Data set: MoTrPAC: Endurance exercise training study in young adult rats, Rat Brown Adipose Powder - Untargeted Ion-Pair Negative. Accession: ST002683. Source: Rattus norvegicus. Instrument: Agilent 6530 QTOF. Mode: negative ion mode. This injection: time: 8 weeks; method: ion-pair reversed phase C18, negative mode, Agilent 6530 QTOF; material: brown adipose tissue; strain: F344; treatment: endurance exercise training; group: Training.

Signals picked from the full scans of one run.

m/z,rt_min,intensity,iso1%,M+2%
382.992,6.67,2.6e3,-,-
611.143,6.67,2.6e3,-,-
385.052,6.68,8.2e3,-,-
423.027,6.68,6.5e3,-,-
417.015,6.68,5.3e3,-,-
854.983,6.68,3.6e3,-,-
99.926,6.68,3.2e3,-,-
550.995,6.70,1.0e4,-,-
397.079,6.70,8.1e3,-,-
735.030,6.70,7.3e3,-,-
475.002,6.70,5.1e3,-,-
729.016,6.70,3.7e3,-,-
923.011,6.70,3.4e3,-,-
486.957,6.70,2.9e3,-,-
432.983,6.70,2.8e3,-,-
901.020,6.70,2.6e3,-,-
907.041,6.72,8.5e3,-,-
529.004,6.72,5.3e3,-,-
656.974,6.72,5.1e3,-,-
834.993,6.72,4.9e3,-,-
283.021,6.72,4.8e3,-,-
437.056,6.72,4.2e3,-,-
1095.021,6.72,3.8e3,-,-
841.009,6.72,3.5e3,-,-
1101.032,6.72,3.5e3,-,-
973.075,6.72,3.5e3,-,-
1167.070,6.72,3.4e3,-,-
1028.989,6.72,3.4e3,-,-
403.040,6.72,3.0e3,-,-
470.996,6.72,2.9e3,-,-
932.972,6.72,2.9e3,-,-
672.944,6.72,2.7e3,-,-
662.982,6.72,2.6e3,-,-
1026.991,6.72,2.5e3,-,-
819.027,6.73,1.4e4,19,10
885.061,6.73,1.1e4,27,-
386.984,6.73,1.0e4,11,-
268.978,6.73,1.0e4,-,-
1079.056,6.73,9.1e3,26,-
328.996,6.73,7.6e3,-,-
